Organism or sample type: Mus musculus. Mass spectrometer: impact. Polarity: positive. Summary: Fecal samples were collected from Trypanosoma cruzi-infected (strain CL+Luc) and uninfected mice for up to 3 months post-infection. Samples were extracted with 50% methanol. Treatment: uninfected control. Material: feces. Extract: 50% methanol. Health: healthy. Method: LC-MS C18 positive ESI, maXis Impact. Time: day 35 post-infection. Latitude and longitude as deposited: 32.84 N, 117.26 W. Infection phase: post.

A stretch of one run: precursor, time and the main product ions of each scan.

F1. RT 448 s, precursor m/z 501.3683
strong (>30%): 499.375
medium (5-30%): 208.098 87.049 467.308 159.121 166.090 498.364 99.085 154.090 108.089

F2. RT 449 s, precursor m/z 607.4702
strong (>30%): 337.236
medium (5-30%): 165.094 338.239 293.210 605.372
weak (<5%): 605.871 131.073

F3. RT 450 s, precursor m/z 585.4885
strong (>30%): 279.234
medium (5-30%): 261.223 297.244 280.238 109.105 123.120 95.089 567.464 235.207 583.358

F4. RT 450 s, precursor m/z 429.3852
strong (>30%): 165.094
medium (5-30%): 166.095 151.077 163.083 205.127 85.029
weak (<5%): 135.119 157.112 133.103 109.104

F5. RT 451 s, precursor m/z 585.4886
strong (>30%): 279.234
medium (5-30%): 297.245 261.224 280.238 109.105 583.356 95.089 217.198 135.120 235.208

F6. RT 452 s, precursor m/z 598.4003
strong (>30%): 279.234 562.372 562.873 462.266 175.136 117.094 131.072 563.373
medium (5-30%): 569.377 233.178

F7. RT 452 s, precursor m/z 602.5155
strong (>30%): 599.386 598.883 279.234 337.234 599.885
medium (5-30%): 165.095 261.223 297.243 600.377 280.235

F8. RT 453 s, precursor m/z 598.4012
strong (>30%): 117.094 175.136 462.271 569.379 157.126 103.041 562.366 99.084 279.236 562.872

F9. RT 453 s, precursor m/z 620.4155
strong (>30%): 540.004 117.094 175.136 108.088 477.987 558.018 591.399
medium (5-30%): 347.171 584.385 233.177

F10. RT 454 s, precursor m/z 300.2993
strong (>30%): 282.281 283.267
medium (5-30%): 95.090 85.105 109.105 81.073 62.064 284.271 71.087
weak (<5%): 111.122

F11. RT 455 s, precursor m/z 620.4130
strong (>30%): 540.006 322.274 165.093 477.991 117.093
medium (5-30%): 175.136 591.394 558.013 617.398 541.011

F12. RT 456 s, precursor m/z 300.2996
strong (>30%): 282.280 283.267
medium (5-30%): 95.089 85.105 109.104 81.074 62.066 83.089 71.089 298.350
